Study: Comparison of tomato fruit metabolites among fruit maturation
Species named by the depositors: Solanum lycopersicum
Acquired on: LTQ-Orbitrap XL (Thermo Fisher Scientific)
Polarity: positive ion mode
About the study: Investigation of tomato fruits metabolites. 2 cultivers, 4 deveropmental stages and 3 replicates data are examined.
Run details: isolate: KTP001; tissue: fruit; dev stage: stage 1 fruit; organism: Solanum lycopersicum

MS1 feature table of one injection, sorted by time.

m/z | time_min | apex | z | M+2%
327.086 | 5.70 | 4.5e4 | - | -
205.101 | 5.74 | 1.2e5 | - | -
188.064 | 5.74 | 5.6e4 | - | -
577.993 | 5.74 | 3.7e4 | - | -
578.050 | 5.74 | 3.4e4 | - | -
132.081 | 5.74 | 3.2e4 | - | -
147.064 | 5.74 | 3.1e4 | - | -
159.092 | 5.76 | 6.2e4 | - | -
205.089 | 5.76 | 4.3e4 | - | -
206.094 | 5.78 | 6.9e4 | - | -
190.056 | 5.78 | 4.4e4 | - | -
289.050 | 5.81 | 3.8e4 | - | -
144.081 | 5.81 | 3.4e4 | - | -
578.147 | 5.83 | 3.8e4 | - | -
578.166 | 5.83 | 3.4e4 | - | -
327.068 | 5.85 | 7.3e4 | - | -
190.049 | 5.85 | 4.4e4 | - | -
578.260 | 5.87 | 3.1e4 | - | -
188.067 | 5.91 | 6.5e4 | - | -
190.075 | 5.91 | 5.6e4 | - | -
327.072 | 5.96 | 5.0e4 | - | -
577.957 | 5.99 | 4.0e4 | - | -
190.062 | 5.99 | 3.2e4 | - | -
207.149 | 6.02 | 1.5e5 | 1 | -
327.082 | 6.02 | 6.2e4 | - | -
327.076 | 6.05 | 5.1e4 | - | -
577.832 | 6.05 | 4.5e4 | - | -
204.159 | 6.05 | 3.2e4 | - | -
183.065 | 6.08 | 3.4e4 | - | -
578.022 | 6.14 | 5.6e4 | - | -
235.184 | 6.14 | 4.6e4 | - | -
578.127 | 6.21 | 4.1e4 | - | -
577.964 | 6.21 | 3.7e4 | - | -
578.071 | 6.21 | 3.5e4 | - | -
327.067 | 6.27 | 7.6e4 | - | -
346.132 | 6.27 | 3.2e4 | - | -
148.141 | 6.30 | 1.1e5 | - | -
327.053 | 6.33 | 5.0e4 | - | -
578.142 | 6.33 | 3.5e4 | - | -
578.037 | 6.33 | 3.3e4 | - | -
156.654 | 6.36 | 1.7e5 | 2 | -
165.167 | 6.36 | 1.1e5 | 2 | -
329.327 | 6.36 | 6.2e4 | - | -
293.149 | 6.36 | 4.8e4 | - | -
577.688 | 6.36 | 3.3e4 | - | -
327.047 | 6.39 | 4.5e4 | - | -
577.801 | 6.49 | 3.7e4 | - | -
577.748 | 6.49 | 3.5e4 | - | -
243.123 | 6.55 | 5.1e4 | - | -
577.885 | 6.55 | 4.1e4 | - | -
577.823 | 6.55 | 3.9e4 | - | -
422.202 | 6.63 | 1.3e5 | - | -
199.287 | 6.63 | 5.9e4 | - | -
405.175 | 6.63 | 3.8e4 | - | -
144.085 | 6.63 | 3.8e4 | - | -
327.087 | 6.65 | 4.7e4 | - | -
577.916 | 6.65 | 3.9e4 | - | -
248.186 | 6.68 | 4.4e4 | - | -
577.987 | 6.68 | 3.7e4 | - | -
190.060 | 6.70 | 3.9e4 | - | -
577.927 | 6.70 | 3.8e4 | - | -
190.054 | 6.70 | 3.6e4 | - | -
577.969 | 6.70 | 3.4e4 | - | -
190.077 | 6.70 | 3.3e4 | - | -
207.102 | 6.83 | 8.0e4 | - | -
225.112 | 6.83 | 6.9e4 | - | -
265.155 | 6.85 | 2.4e5 | 1 | -
318.155 | 6.85 | 4.7e4 | - | -
234.134 | 6.85 | 3.7e4 | - | -
577.989 | 6.85 | 3.1e4 | - | -
578.186 | 6.88 | 3.4e4 | - | -
578.106 | 6.88 | 3.3e4 | - | -
327.073 | 6.91 | 6.2e4 | - | -
136.062 | 6.91 | 4.3e4 | - | -
199.290 | 6.97 | 6.8e4 | - | -
130.159 | 6.97 | 3.5e4 | - | -
173.081 | 6.97 | 3.1e4 | - | -
146.081 | 7.00 | 4.9e4 | - | -
578.127 | 7.00 | 4.0e4 | - | -
327.078 | 7.07 | 6.0e4 | - | -
284.018 | 7.07 | 3.7e4 | - | -
180.102 | 7.10 | 4.0e4 | - | -
578.344 | 7.16 | 3.6e4 | - | -
325.092 | 7.19 | 4.1e4 | - | -
578.160 | 7.19 | 3.7e4 | - | -
215.128 | 7.22 | 5.0e4 | - | -
578.238 | 7.22 | 3.7e4 | - | -
578.149 | 7.22 | 3.4e4 | - | -
811.418 | 7.22 | 3.3e4 | - | -
327.088 | 7.24 | 4.5e4 | - | -
292.212 | 7.28 | 3.5e4 | - | -
309.144 | 7.31 | 6.8e4 | - | -
578.103 | 7.34 | 4.6e4 | - | -
194.081 | 7.37 | 1.8e5 | - | -
199.290 | 7.37 | 7.2e4 | - | -
151.097 | 7.37 | 3.1e4 | - | -
391.284 | 7.40 | 1.9e5 | - | -
346.132 | 7.43 | 1.0e5 | - | -
578.450 | 7.43 | 3.4e4 | - | -
262.165 | 7.46 | 3.9e4 | - | -
578.335 | 7.46 | 3.5e4 | - | -
578.362 | 7.46 | 3.2e4 | - | -
217.155 | 7.52 | 4.3e4 | - | -
578.284 | 7.52 | 3.3e4 | - | -
248.113 | 7.58 | 4.0e4 | - | -
401.114 | 7.58 | 3.4e4 | - | -
578.084 | 7.58 | 3.2e4 | - | -
295.129 | 7.61 | 1.6e5 | 1 | -
631.198 | 7.61 | 1.5e5 | 1 | -
469.145 | 7.64 | 7.8e4 | - | -
578.203 | 7.64 | 4.4e4 | - | -
578.143 | 7.64 | 4.3e4 | - | -
282.155 | 7.64 | 3.3e4 | - | -
327.077 | 7.67 | 6.1e4 | - | -
316.212 | 7.76 | 5.0e4 | - | -
167.013 | 7.76 | 4.7e4 | - | -
578.361 | 7.76 | 3.5e4 | - | -
327.060 | 7.79 | 4.2e4 | - | -
139.075 | 7.82 | 5.7e4 | - | -
149.074 | 7.82 | 3.3e4 | - | -
578.263 | 7.85 | 3.9e4 | - | -
578.334 | 7.85 | 3.3e4 | - | -
132.004 | 7.88 | 4.4e4 | - | -
578.323 | 7.88 | 3.5e4 | - | -
436.342 | 7.91 | 6.1e4 | - | -
405.176 | 7.91 | 4.3e4 | - | -
578.289 | 7.91 | 3.6e4 | - | -
235.144 | 7.94 | 2.0e5 | 1 | -
199.285 | 7.94 | 7.0e4 | - | -
292.212 | 7.94 | 6.5e4 | - | -
327.064 | 7.94 | 4.8e4 | - | -
578.150 | 7.94 | 3.2e4 | - | -
578.192 | 7.97 | 5.4e4 | - | -
323.160 | 7.97 | 4.0e4 | - | -
578.168 | 7.97 | 3.7e4 | - | -
578.080 | 8.00 | 3.9e4 | - | -
295.139 | 8.03 | 4.0e4 | - | -
158.118 | 8.03 | 3.3e4 | - | -
312.165 | 8.07 | 5.4e4 | - | -
327.068 | 8.10 | 5.3e4 | - | -
578.011 | 8.10 | 3.4e4 | - | -
577.970 | 8.10 | 3.2e4 | - | -
199.283 | 8.13 | 6.0e4 | - | -
235.184 | 8.13 | 4.2e4 | - | -
235.175 | 8.13 | 3.5e4 | - | -
327.080 | 8.13 | 3.3e4 | - | -
181.050 | 8.16 | 4.8e4 | - | -
163.039 | 8.19 | 3.3e4 | - | -
257.649 | 8.22 | 7.0e4 | - | -
531.318 | 8.22 | 6.2e4 | - | -
167.646 | 8.22 | 3.3e4 | - | -
578.242 | 8.29 | 4.2e4 | - | -
578.339 | 8.32 | 4.7e4 | - | -
362.144 | 8.38 | 8.4e4 | - | -
327.073 | 8.38 | 5.6e4 | - | -
392.288 | 8.38 | 5.4e4 | - | -
578.175 | 8.38 | 4.7e4 | - | -
578.440 | 8.41 | 3.6e4 | - | -
342.176 | 8.44 | 1.3e5 | - | -
327.068 | 8.44 | 4.6e4 | - | -
578.319 | 8.44 | 3.9e4 | - | -
450.197 | 8.48 | 1.9e5 | 1 | -
325.149 | 8.48 | 1.1e5 | - | -
117.091 | 8.48 | 6.9e4 | - | -
405.175 | 8.48 | 5.7e4 | - | -
578.393 | 8.48 | 3.8e4 | - | -
578.287 | 8.48 | 3.2e4 | - | -
271.096 | 8.48 | 3.2e4 | - | -
163.097 | 8.51 | 1.4e5 | - | -
225.112 | 8.51 | 1.0e5 | - | -
207.102 | 8.51 | 8.9e4 | - | -
387.165 | 8.51 | 4.8e4 | - | -
578.184 | 8.54 | 3.1e4 | - | -
199.288 | 8.57 | 7.8e4 | - | -
578.152 | 8.57 | 3.9e4 | - | -
279.159 | 8.57 | 3.8e4 | - | -
210.160 | 8.60 | 2.2e5 | 1 | -
327.057 | 8.60 | 5.1e4 | - | -
578.257 | 8.60 | 4.4e4 | - | -
578.334 | 8.64 | 3.2e4 | - | -
199.289 | 8.69 | 5.8e4 | - | -
335.134 | 8.69 | 4.8e4 | - | -
247.133 | 8.69 | 4.7e4 | - | -
460.265 | 8.72 | 7.2e4 | - | -
788.334 | 8.75 | 3.5e4 | - | -
578.215 | 8.75 | 3.1e4 | - | -
349.089 | 8.78 | 9.0e4 | 1 | -
182.081 | 8.78 | 9.0e4 | - | -
344.124 | 8.78 | 7.5e4 | 1 | -
344.141 | 8.78 | 6.4e4 | - | -
344.144 | 8.78 | 5.0e4 | - | -
110.060 | 8.78 | 3.5e4 | - | -
190.069 | 8.78 | 3.4e4 | - | -
309.097 | 8.81 | 2.1e5 | 1 | -
180.087 | 8.81 | 1.5e5 | - | -
372.165 | 8.81 | 8.6e4 | 1 | -
327.107 | 8.81 | 5.4e4 | - | -
274.201 | 8.81 | 4.9e4 | - | -
370.150 | 8.81 | 4.1e4 | - | -
306.118 | 8.81 | 3.9e4 | - | -
381.026 | 8.83 | 5.7e4 | - | -
578.101 | 8.83 | 4.1e4 | 3 | -
397.071 | 8.83 | 3.5e4 | - | -
190.057 | 8.83 | 3.4e4 | - | -
183.031 | 8.86 | 7.5e4 | 2 | -
578.065 | 8.89 | 3.2e4 | - | -
298.212 | 8.92 | 9.4e4 | 1 | -
365.063 | 8.92 | 3.8e4 | - | -
360.129 | 8.95 | 7.4e4 | - | -
235.184 | 8.95 | 4.4e4 | - | -
193.122 | 8.97 | 4.1e4 | - | -
578.013 | 8.97 | 3.4e4 | - | -
163.075 | 8.97 | 3.3e4 | - | -
403.196 | 9.03 | 8.1e4 | 1 | -
223.133 | 9.03 | 7.3e4 | - | -
235.176 | 9.03 | 4.7e4 | - | -
374.145 | 9.06 | 3.9e4 | - | -
241.143 | 9.06 | 3.3e4 | - | -
327.038 | 9.09 | 6.3e4 | - | -
199.287 | 9.12 | 5.9e4 | - | -
185.117 | 9.12 | 4.3e4 | - | -
357.118 | 9.12 | 3.7e4 | - | -
577.941 | 9.12 | 3.5e4 | - | -
578.314 | 9.15 | 4.4e4 | - | -
327.029 | 9.15 | 4.4e4 | - | -
167.070 | 9.15 | 3.6e4 | - | -
450.197 | 9.18 | 4.7e4 | 1 | -
325.113 | 9.18 | 3.4e4 | - | -
153.127 | 9.22 | 1.2e5 | - | -
171.138 | 9.22 | 6.4e4 | - | -
327.055 | 9.22 | 4.8e4 | - | -
578.059 | 9.22 | 4.0e4 | - | -
438.233 | 9.22 | 3.8e4 | - | -
285.097 | 9.22 | 3.3e4 | - | -
578.171 | 9.22 | 3.3e4 | - | -
199.284 | 9.25 | 6.5e4 | - | -
327.050 | 9.28 | 6.3e4 | - | -
475.192 | 9.31 | 4.8e4 | 1 | -
293.161 | 9.31 | 3.4e4 | - | -
181.050 | 9.43 | 1.2e5 | - | -
327.039 | 9.43 | 4.5e4 | - | -
343.102 | 9.43 | 4.2e4 | - | -
531.171 | 9.43 | 3.1e4 | - | -
127.039 | 9.46 | 2.3e5 | - | -
413.141 | 9.46 | 7.6e4 | - | -
316.212 | 9.46 | 3.9e4 | - | -
163.039 | 9.49 | 4.5e4 | - | -
190.065 | 9.49 | 3.8e4 | - | -
190.059 | 9.49 | 3.7e4 | - | -
190.043 | 9.49 | 3.5e4 | - | -
190.075 | 9.49 | 3.1e4 | - | -
578.188 | 9.52 | 4.0e4 | - | -
578.328 | 9.52 | 3.4e4 | - | -
398.202 | 9.55 | 7.0e4 | - | -
199.279 | 9.55 | 6.9e4 | - | -
248.128 | 9.55 | 5.0e4 | - | -
578.253 | 9.55 | 4.5e4 | - | -
578.277 | 9.55 | 4.2e4 | - | -
578.240 | 9.55 | 3.3e4 | - | -
177.055 | 9.58 | 7.3e4 | - | -
327.056 | 9.58 | 5.9e4 | - | -
265.159 | 9.58 | 4.9e4 | - | -
578.208 | 9.58 | 4.5e4 | - | -
235.175 | 9.58 | 3.5e4 | - | -
532.250 | 9.61 | 3.6e4 | - | -
274.165 | 9.64 | 4.0e4 | - | -
199.276 | 9.64 | 4.0e4 | - | -
327.044 | 9.67 | 6.1e4 | - | -
376.160 | 9.67 | 3.2e4 | - | -
230.139 | 9.70 | 3.4e4 | - | -
578.567 | 9.70 | 3.3e4 | - | -
276.180 | 9.76 | 6.9e4 | - | -
258.170 | 9.76 | 4.7e4 | - | -
235.176 | 9.76 | 4.2e4 | - | -
235.186 | 9.76 | 3.7e4 | - | -
165.055 | 9.79 | 3.9e4 | - | -
244.118 | 9.82 | 7.3e4 | - | -
578.445 | 9.82 | 4.8e4 | - | -
578.430 | 9.82 | 4.5e4 | - | -
235.184 | 9.82 | 4.1e4 | - | -
153.127 | 9.85 | 1.2e5 | 1 | -
351.201 | 9.85 | 5.1e4 | - | -
171.138 | 9.85 | 4.9e4 | - | -
333.191 | 9.85 | 4.7e4 | - | -
315.180 | 9.85 | 3.5e4 | - | -
578.264 | 9.85 | 3.3e4 | - | -
195.065 | 9.89 | 4.0e4 | - | -
291.174 | 9.92 | 4.5e4 | - | -
578.084 | 9.92 | 3.5e4 | - | -
199.280 | 9.95 | 7.4e4 | - | -
434.238 | 10.01 | 5.1e4 | 1 | -
327.077 | 10.01 | 3.8e4 | - | -
411.162 | 10.04 | 4.1e4 | - | -
131.086 | 10.07 | 9.5e4 | - | -
191.107 | 10.07 | 7.5e4 | - | -
578.123 | 10.10 | 3.7e4 | - | -
327.071 | 10.13 | 5.6e4 | - | -
578.351 | 10.13 | 3.5e4 | - | -
578.303 | 10.16 | 3.4e4 | - | -
578.162 | 10.19 | 4.9e4 | - | -
582.239 | 10.19 | 4.8e4 | - | -
578.155 | 10.19 | 4.5e4 | - | -
190.055 | 10.19 | 4.0e4 | - | -
145.028 | 10.19 | 3.7e4 | - | -
578.253 | 10.19 | 3.5e4 | - | -
340.160 | 10.19 | 3.4e4 | - | -
360.129 | 10.21 | 5.9e4 | - | -
217.542 | 10.21 | 5.7e4 | - | -
181.050 | 10.21 | 5.6e4 | - | -
163.035 | 10.21 | 3.8e4 | - | -
295.102 | 10.24 | 1.4e5 | 1 | -
626.229 | 10.24 | 7.8e4 | 1 | -
578.376 | 10.24 | 4.2e4 | - | -
190.052 | 10.24 | 4.1e4 | - | -
578.389 | 10.24 | 4.0e4 | - | -
190.059 | 10.24 | 3.8e4 | - | -
578.194 | 10.24 | 3.8e4 | - | -
190.073 | 10.24 | 3.7e4 | - | -
578.244 | 10.24 | 3.3e4 | - | -
355.092 | 10.26 | 7.1e4 | - | -
578.222 | 10.26 | 4.4e4 | - | -
190.065 | 10.26 | 3.5e4 | - | -
271.117 | 10.26 | 3.2e4 | - | -
377.084 | 10.29 | 1.1e5 | - | -
400.160 | 10.29 | 8.4e4 | 1 | -
145.028 | 10.29 | 6.4e4 | - | -
235.177 | 10.29 | 6.2e4 | - | -
259.081 | 10.29 | 4.1e4 | - | -
439.055 | 10.29 | 4.1e4 | - | -
238.055 | 10.29 | 3.3e4 | - | -
726.224 | 10.31 | 1.7e5 | 1 | -
226.547 | 10.31 | 7.6e4 | - | -
225.528 | 10.31 | 5.4e4 | - | -
425.066 | 10.31 | 5.1e4 | - | -
327.066 | 10.31 | 4.4e4 | - | -
393.058 | 10.31 | 4.4e4 | - | -
578.072 | 10.31 | 4.0e4 | - | -
731.179 | 10.31 | 3.8e4 | - | -
190.069 | 10.31 | 3.7e4 | - | -
190.046 | 10.31 | 3.6e4 | - | -
335.134 | 10.31 | 3.5e4 | - | -
190.076 | 10.31 | 3.2e4 | - | -
327.070 | 10.34 | 5.4e4 | - | -
374.076 | 10.34 | 4.3e4 | 2 | -
455.027 | 10.34 | 4.2e4 | - | -
124.039 | 10.34 | 3.8e4 | - | -
163.042 | 10.34 | 3.7e4 | - | -
355.095 | 10.36 | 1.1e5 | - | -
241.107 | 10.36 | 6.3e4 | - | -
355.122 | 10.36 | 4.7e4 | - | -
577.961 | 10.39 | 3.1e4 | 3 | -
344.228 | 10.39 | 3.1e4 | - | -
438.233 | 10.42 | 2.4e5 | 1 | -
276.180 | 10.42 | 1.7e5 | 1 | -
282.097 | 10.45 | 7.7e4 | - | -
327.056 | 10.45 | 6.3e4 | - | -
127.039 | 10.48 | 2.2e5 | - | -
436.181 | 10.48 | 9.1e4 | - | -
327.061 | 10.48 | 5.3e4 | - | -
578.200 | 10.48 | 3.8e4 | - | -
578.124 | 10.51 | 3.2e4 | - | -
209.117 | 10.57 | 2.1e5 | 1 | -
406.207 | 10.57 | 9.2e4 | 1 | -
175.097 | 10.57 | 4.5e4 | - | -
354.176 | 10.60 | 8.7e4 | 1 | -
327.065 | 10.60 | 4.1e4 | - | -
607.234 | 10.60 | 3.4e4 | - | -
578.083 | 10.63 | 4.3e4 | - | -
130.008 | 10.63 | 3.6e4 | - | -
578.136 | 10.63 | 3.3e4 | - | -
327.069 | 10.73 | 4.6e4 | - | -
199.282 | 10.79 | 7.1e4 | - | -
374.145 | 10.79 | 6.9e4 | - | -
578.071 | 10.86 | 3.6e4 | - | -
578.093 | 10.86 | 3.2e4 | - | -
210.076 | 10.92 | 7.1e4 | - | -
199.280 | 10.92 | 6.4e4 | - | -
149.023 | 10.92 | 4.7e4 | - | -
120.081 | 10.92 | 3.7e4 | - | -
389.155 | 10.95 | 8.0e4 | 1 | -
464.213 | 10.95 | 5.9e4 | - | -
578.240 | 10.95 | 3.4e4 | - | -
445.182 | 10.98 | 1.5e5 | 1 | -
578.397 | 10.98 | 4.1e4 | - | -
276.217 | 10.98 | 3.8e4 | - | -
578.429 | 10.98 | 3.4e4 | - | -
290.160 | 10.98 | 3.3e4 | - | -
428.155 | 11.02 | 3.9e4 | - | -
578.409 | 11.02 | 3.5e4 | - | -
578.463 | 11.02 | 3.3e4 | - | -
276.180 | 11.05 | 2.4e5 | 1 | -
277.166 | 11.08 | 1.3e5 | 1 | -
327.059 | 11.08 | 6.2e4 | - | -
578.168 | 11.08 | 3.7e4 | 3 | -
327.052 | 11.11 | 5.2e4 | - | -
578.253 | 11.11 | 4.6e4 | - | -
578.272 | 11.11 | 3.1e4 | - | -
404.228 | 11.14 | 5.8e4 | - | -
207.065 | 11.14 | 4.9e4 | - | -
578.306 | 11.14 | 4.2e4 | - | -
